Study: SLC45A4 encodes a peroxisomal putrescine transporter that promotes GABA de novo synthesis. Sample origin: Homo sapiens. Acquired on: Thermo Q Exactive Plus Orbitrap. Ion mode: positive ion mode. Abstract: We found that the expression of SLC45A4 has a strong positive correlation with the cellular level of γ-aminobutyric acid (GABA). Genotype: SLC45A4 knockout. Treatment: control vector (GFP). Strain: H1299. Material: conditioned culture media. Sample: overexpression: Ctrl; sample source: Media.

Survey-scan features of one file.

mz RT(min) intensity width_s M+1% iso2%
496.349 1.20 5.4e4 4 - -
242.212 1.20 5.0e4 6 - -
877.091 1.20 4.8e4 1 - -
452.395 1.20 4.7e4 3 - -
570.457 1.20 4.4e4 4 - -
482.369 1.21 1.1e5 6 38 -
590.426 1.21 6.2e4 5 - -
854.577 1.21 5.5e4 5 - -
380.337 1.21 5.4e4 8 - -
510.401 1.21 5.4e4 5 - -
416.249 1.21 4.6e4 5 - -
538.881 1.21 1.3e5 4 - -
610.932 1.21 7.3e4 3 - -
446.338 1.21 4.5e4 3 - -
408.369 1.21 4.3e4 5 - -
322.213 1.21 4.3e4 30 - -
433.242 1.22 2.3e5 5 - -
698.468 1.22 5.5e4 5 - -
614.448 1.23 1.0e5 6 - -
702.500 1.23 1.0e5 5 - -
460.270 1.23 9.2e4 7 - -
293.196 1.23 5.0e4 8 - -
796.542 1.23 1.7e5 5 47 -
658.474 1.23 1.1e5 5 45 -
746.528 1.23 8.5e4 6 - -
570.422 1.23 8.1e4 6 - -
790.553 1.23 7.6e4 6 - -
834.578 1.23 6.1e4 3 - -
512.416 1.23 5.3e4 4 - -
588.959 1.24 8.6e4 3 - -
256.014 1.24 4.6e4 3 - -
535.883 1.24 1.5e5 4 - -
289.293 1.24 1.0e5 8 - -
595.935 1.24 1.0e5 3 - -
368.425 1.24 9.0e4 7 - -
619.882 1.24 8.2e4 4 - -
786.522 1.24 7.9e4 5 - -
490.330 1.24 7.2e4 4 - -
874.574 1.24 6.0e4 3 - -
250.178 1.24 4.7e4 6 - -
298.186 1.24 4.4e4 5 - -
138.066 1.24 4.3e4 2 - -
267.172 1.24 4.2e4 7 - -
576.911 1.25 1.3e5 4 - -
316.321 1.25 1.1e5 8 - -
358.368 1.25 1.0e5 5 - -
468.317 1.25 9.6e4 4 - -
840.568 1.25 8.9e4 5 - -
512.344 1.25 7.7e4 5 - -
742.495 1.25 6.8e4 5 - -
155.118 1.25 4.7e4 12 - -
202.144 1.25 4.3e4 5 - -
282.191 1.25 4.3e4 15 - -
284.331 1.25 6.8e4 5 - -
830.548 1.25 6.4e4 6 - -
534.357 1.25 6.0e4 3 - -
229.199 1.25 5.8e4 10 - -
312.363 1.25 5.3e4 3 - -
223.154 1.26 4.7e4 10 - -
192.138 1.26 4.9e4 5 - -
214.180 1.28 5.7e4 12 - -
403.101 1.28 4.7e4 4 - -
84.056 1.28 4.6e4 8 - -
623.418 1.29 4.8e4 2 - -
153.103 1.29 4.5e4 3 - -
645.430 1.29 6.9e4 4 - -
647.459 1.29 6.2e4 8 - -
587.388 1.30 9.5e4 6 68 -
733.482 1.30 9.2e4 5 79 -
711.469 1.30 8.7e4 4 72 -
689.456 1.30 8.2e4 5 93 -
667.443 1.30 8.1e4 4 76 -
565.376 1.30 6.0e4 3 - -
760.585 1.30 6.0e4 7 - -
769.510 1.30 5.1e4 1 - -
725.485 1.30 5.0e4 2 - -
631.414 1.31 1.8e5 5 65 -
653.929 1.31 1.6e5 4 - -
609.402 1.31 1.3e5 4 72 -
755.496 1.31 8.9e4 4 78 -
799.522 1.31 5.0e4 4 - -
178.986 1.31 4.5e4 2 - -
777.509 1.32 6.7e4 2 70 -
597.913 1.33 1.9e5 3 - -
535.884 1.33 1.2e5 2 - -
576.911 1.33 9.7e4 2 - -
570.940 1.33 6.4e4 1 - -
619.883 1.33 5.7e4 2 - -
256.014 1.33 4.5e4 2 - -
653.427 1.33 2.2e5 4 33 -
785.506 1.33 1.5e5 4 71 -
676.443 1.33 8.2e4 5 - -
595.936 1.33 6.1e4 1 - -
851.545 1.33 5.2e4 2 - -
763.493 1.34 1.9e5 4 77 -
697.955 1.34 1.8e5 4 - -
272.259 1.34 6.8e4 4 - -
304.285 1.34 5.7e4 7 - -
205.148 1.34 5.6e4 14 - -
140.046 1.34 4.6e4 9 - -
183.052 1.34 4.6e4 8 - -
807.519 1.34 1.0e5 4 96 -
244.264 1.34 9.3e4 4 - -
829.532 1.34 7.3e4 5 88 -
703.575 1.34 4.9e4 3 - -
496.340 1.35 1.8e5 5 27 -
524.372 1.35 1.5e5 5 - -
230.248 1.35 6.0e4 4 - -
395.239 1.35 4.6e4 9 - -
522.356 1.36 7.7e4 3 - -
498.311 1.36 4.8e4 2 - -
459.304 1.37 6.9e4 4 - -
415.278 1.37 6.1e4 3 - -
760.462 1.38 6.5e4 5 97 -
717.439 1.38 5.5e4 3 - -
437.291 1.38 5.5e4 3 - -
695.426 1.38 8.3e4 6 - -
553.914 1.38 6.4e4 6 - -
595.935 1.38 6.2e4 6 - -
542.337 1.38 5.3e4 2 - -
487.299 1.38 5.0e4 5 - -
241.973 1.39 5.8e4 24 - -
694.423 1.40 2.2e5 6 75 -
716.436 1.40 1.6e5 5 77 -
738.448 1.40 1.2e5 5 68 -
592.391 1.40 5.9e4 6 - -
230.140 1.40 4.7e4 14 - -
218.023 1.40 4.5e4 22 - -
163.001 1.40 4.3e4 16 - -
328.212 1.40 4.2e4 9 - -
606.872 1.40 2.2e5 6 - -
372.223 1.40 1.4e5 17 - -
512.986 1.40 5.4e4 3 - -
548.365 1.40 4.6e4 4 - -
253.045 1.40 4.6e4 2 - -
240.066 1.40 4.2e4 4 - -
183.062 1.41 2.0e5 14 - -
297.991 1.41 9.0e4 12 - -
240.152 1.41 6.2e4 30 - -
93.022 1.41 4.8e4 21 - -
240.028 1.41 2.1e5 36 - -
239.978 1.41 1.7e5 23 - -
183.025 1.41 8.2e4 13 - -
182.026 1.41 7.5e4 17 - -
443.273 1.41 7.1e4 7 - -
323.040 1.41 6.5e4 12 - -
289.126 1.41 5.9e4 20 - -
291.972 1.41 5.9e4 11 - -
525.307 1.41 4.9e4 8 - -
158.118 1.41 4.6e4 23 - -
460.312 1.41 4.5e4 6 - -
183.102 1.41 4.4e4 7 - -
628.885 1.42 2.2e5 6 - -
584.859 1.42 2.1e5 6 46 -
158.013 1.42 1.2e5 19 - -
194.041 1.42 8.9e4 18 - -
503.294 1.42 6.0e4 5 - -
465.286 1.42 5.2e4 7 - -
186.043 1.42 4.9e4 10 - -
237.144 1.42 4.5e4 8 - -
185.021 1.42 2.1e5 18 - -
474.291 1.42 1.6e5 8 39 -
421.260 1.42 8.5e4 9 - -
242.023 1.42 8.4e4 26 - -
610.933 1.42 7.9e4 6 - -
178.994 1.42 5.9e4 18 - -
279.920 1.42 5.6e4 6 - -
124.024 1.43 1.4e5 14 - -
495.315 1.43 6.7e4 6 - -
106.087 1.44 1.3e5 26 - -
154.005 1.44 1.1e5 15 - -
256.024 1.44 9.9e4 22 - -
305.157 1.44 6.8e4 17 - -
270.040 1.44 6.7e4 16 - -
116.071 1.44 6.6e4 35 - -
218.108 1.44 6.2e4 17 - -
208.075 1.44 6.1e4 17 - -
267.144 1.44 4.5e4 10 - -
139.018 1.44 1.1e5 17 - -
416.250 1.44 1.0e5 14 - -
146.019 1.44 8.0e4 26 - -
309.218 1.44 6.7e4 24 - -
460.276 1.44 6.2e4 20 - -
323.197 1.44 5.4e4 24 - -
185.046 1.44 4.8e4 6 - -
496.304 1.45 1.8e5 7 55 -
210.019 1.45 1.2e5 17 - -
245.100 1.45 1.2e5 26 - -
144.102 1.45 1.1e5 20 - -
402.234 1.45 9.7e4 20 - -
608.386 1.45 9.3e4 11 - -
452.278 1.45 9.2e4 9 51 -
339.018 1.45 9.1e4 12 - -
90.092 1.45 8.9e4 36 - -
451.289 1.45 7.8e4 9 - -
517.328 1.45 5.8e4 5 - -
111.067 1.45 5.4e4 27 - -
300.646 1.45 5.3e4 9 - -
569.334 1.45 5.2e4 11 - -
357.236 1.45 5.2e4 4 - -
121.040 1.45 4.9e4 18 - -
229.987 1.45 4.9e4 17 - -
407.263 1.45 4.8e4 9 - -
163.100 1.45 4.4e4 15 - -
432.281 1.45 2.1e5 16 - -
275.110 1.45 1.8e5 18 - -
476.307 1.45 1.7e5 15 - -
540.833 1.45 1.6e5 6 - -
261.131 1.45 1.6e5 17 - -
206.028 1.45 1.6e5 17 - -
358.207 1.45 1.5e5 20 - -
218.034 1.45 1.4e5 17 - -
147.169 1.45 1.2e5 12 - -
250.995 1.45 1.2e5 16 - -
247.004 1.45 9.8e4 14 - -
604.354 1.45 8.3e4 10 - -
319.137 1.45 8.3e4 17 - -
430.265 1.45 7.7e4 12 - -
322.213 1.45 6.4e4 20 - -
183.010 1.45 5.9e4 23 - -
214.998 1.45 5.5e4 21 - -
389.258 1.45 5.4e4 16 - -
202.056 1.45 5.3e4 12 - -
377.234 1.45 5.3e4 6 - -
235.018 1.45 5.0e4 8 - -
541.334 1.45 4.9e4 5 - -
161.165 1.45 4.8e4 21 - -
504.301 1.45 4.7e4 8 - -
76.076 1.45 4.5e4 16 - -
613.360 1.45 4.5e4 2 - -
270.155 1.46 1.8e5 23 - -
260.044 1.46 1.3e5 12 - -
564.360 1.46 1.3e5 12 - -
180.102 1.46 1.1e5 21 - -
648.381 1.46 9.7e4 12 - -
473.302 1.46 8.5e4 7 - -
652.412 1.46 7.3e4 9 - -
172.058 1.46 5.8e4 97 - -
298.186 1.46 5.3e4 30 - -
96.056 1.46 5.0e4 27 - -
187.058 1.46 4.7e4 22 - -
280.954 1.46 1.5e5 20 - -
98.976 1.46 8.5e4 18 - -
318.264 1.46 5.7e4 17 - -
591.347 1.46 4.2e4 11 - -
143.118 1.47 6.1e4 43 - -
158.996 1.47 6.1e4 13 - -
183.052 1.47 5.2e4 34 - -
314.181 1.47 2.0e5 21 - -
231.084 1.47 1.5e5 26 - -
429.275 1.47 7.1e4 12 - -
234.170 1.47 7.0e4 21 - -
692.407 1.47 6.8e4 10 - -
252.171 1.47 6.0e4 21 - -
235.118 1.47 5.6e4 21 - -
472.276 1.47 5.2e4 18 - -
97.992 1.47 4.9e4 6 - -
386.239 1.47 4.6e4 5 - -
129.139 1.48 1.2e5 11 - -
157.170 1.48 1.2e5 21 - -
173.129 1.48 6.8e4 24 - -
160.181 1.48 4.9e4 6 - -
490.286 1.48 4.9e4 9 - -
213.153 1.48 4.2e4 8 - -
151.197 1.49 1.1e5 11 - -
219.110 1.49 1.7e5 20 - -
128.954 1.49 1.2e5 16 - -
150.179 1.49 1.2e5 10 - -
112.113 1.49 8.8e4 14 - -
229.013 1.49 7.5e4 13 - -
134.118 1.49 5.4e4 21 - -
209.261 1.49 4.2e4 3 - -
253.175 1.50 6.1e4 19 - -
516.302 1.50 5.8e4 20 - -
520.334 1.51 1.3e5 16 - -
127.123 1.51 8.7e4 18 - -
186.996 1.51 7.5e4 18 - -
433.284 1.51 6.0e4 12 - -
177.039 1.51 5.3e4 25 - -
723.514 1.51 5.1e4 15 - -
133.983 1.51 2.1e5 21 - -
345.232 1.51 7.2e4 19 - -
138.055 1.51 5.5e4 23 - -
178.108 1.51 4.7e4 24 - -
75.045 1.52 9.9e4 20 - -
201.073 1.52 9.2e4 105 - -
224.128 1.52 7.6e4 23 - -
560.328 1.52 7.5e4 12 - -
116.107 1.52 5.4e4 34 - -
169.127 1.52 5.0e4 35 - -
446.260 1.53 7.1e4 19 - -
146.081 1.53 4.4e4 26 - -
253.045 1.54 5.1e4 21 - -
155.118 1.54 4.5e4 10 - -
253.128 1.55 7.1e4 21 - -
226.144 1.55 5.6e4 37 - -
547.320 1.55 4.7e4 8 - -
119.086 1.55 4.4e4 25 - -
241.061 1.55 4.3e4 8 - -
74.061 1.55 6.9e4 31 - -
254.124 1.55 5.1e4 41 - -
175.097 1.56 4.7e4 28 - -
647.459 1.57 6.2e4 20 - -
214.988 1.59 2.1e5 14 - -
205.144 1.60 5.0e4 27 - -
75.101 1.60 4.6e4 31 - -
279.920 1.60 4.5e4 8 - -
117.030 1.61 4.8e4 23 - -
197.122 1.61 4.5e4 35 - -
203.934 1.62 6.9e4 27 - -
256.014 1.63 8.2e4 21 - -
162.907 1.63 1.7e5 28 - -
205.994 1.64 6.0e4 113 - -
73.029 1.65 4.7e4 32 - -
593.938 1.67 5.5e4 8 - -
310.131 1.68 4.9e4 17 - -
619.882 1.71 2.3e5 11 27 -
610.932 1.71 1.2e5 5 - -
247.885 1.71 5.7e4 18 - -
533.886 1.71 4.2e4 4 - -
512.896 1.71 4.3e4 6 - -
342.239 1.76 4.7e4 22 - -
302.197 1.77 4.4e4 27 - -
612.941 1.77 1.3e5 2 - -
550.915 1.77 1.2e5 2 - -
478.859 1.77 1.1e5 2 - -
540.890 1.77 1.1e5 2 - -
567.942 1.77 1.0e5 2 - -
574.913 1.77 9.8e4 2 - -
591.938 1.77 9.7e4 2 - -
593.938 1.77 9.3e4 1 - -
593.906 1.77 6.6e4 2 - -
586.964 1.77 6.6e4 3 - -
556.886 1.77 5.4e4 2 - -
533.886 1.77 5.3e4 2 - -
495.869 1.77 4.3e4 2 - -
610.932 1.78 1.5e5 2 - -
573.912 1.78 7.5e4 3 - -
610.932 1.82 9.3e4 1 - -
595.913 1.82 5.4e4 3 - -
366.140 1.83 4.8e4 19 - -
301.056 1.83 4.3e4 17 - -
269.016 1.84 1.3e5 21 - -
233.005 1.86 4.9e4 16 - -
254.005 1.87 1.6e5 21 - -
264.061 1.87 1.4e5 19 - -
249.050 1.88 2.1e5 90 - -
261.110 1.88 1.8e5 97 - -
247.034 1.88 1.2e5 20 - -
230.989 1.88 1.1e5 21 - -
278.132 1.88 7.4e4 94 - -
337.105 1.88 2.1e5 89 - -
292.056 1.89 5.2e4 18 - -
595.935 1.90 1.8e5 1 - -
588.959 1.90 1.2e5 1 - -
619.882 1.90 1.0e5 2 - -
550.915 1.90 7.8e4 1 - -
350.327 1.90 6.6e4 28 - -
488.395 1.90 6.0e4 29 - -
540.890 1.90 5.8e4 1 - -
595.913 1.90 4.8e4 1 - -
408.369 1.90 4.3e4 20 - -
406.280 1.90 1.8e5 15 23 -
242.100 1.90 7.1e4 18 - -
394.353 1.90 7.0e4 242 - -
226.056 1.90 5.5e4 17 - -
268.212 1.90 5.1e4 17 - -
278.212 1.90 4.9e4 15 - -
393.298 1.90 4.6e4 17 - -
289.293 1.91 7.3e4 17 - -
264.144 1.91 7.0e4 19 - -
324.275 1.91 5.1e4 22 - -
210.185 1.91 4.7e4 19 - -
207.124 1.91 4.5e4 24 - -
365.136 1.92 1.9e5 92 - -
232.023 1.92 9.1e4 19 - -
247.154 1.92 4.4e4 15 - -
120.056 1.93 4.4e4 28 - -
368.425 1.93 1.1e5 12 33 -
243.064 1.93 8.7e4 10 - -
115.076 1.93 5.7e4 22 - -
399.178 1.93 5.4e4 23 - -
237.169 1.93 5.3e4 14 - -
385.091 1.94 2.3e5 20 16 -
259.154 1.94 1.7e5 92 - -
296.101 1.94 1.4e5 21 - -
308.280 1.94 1.3e5 220 - -
402.117 1.94 1.1e5 19 - -
259.105 1.94 9.7e4 19 - -
117.091 1.94 8.5e4 16 - -
194.147 1.94 8.5e4 15 - -
238.180 1.94 8.3e4 18 - -
438.379 1.94 6.9e4 43 - -
129.019 1.94 6.7e4 24 - -
220.118 1.94 5.2e4 10 - -
312.363 1.94 4.5e4 5 - -
185.081 1.94 8.9e4 21 - -
304.300 1.94 8.2e4 8 - -
270.074 1.94 7.6e4 19 - -
301.213 1.94 6.9e4 19 - -
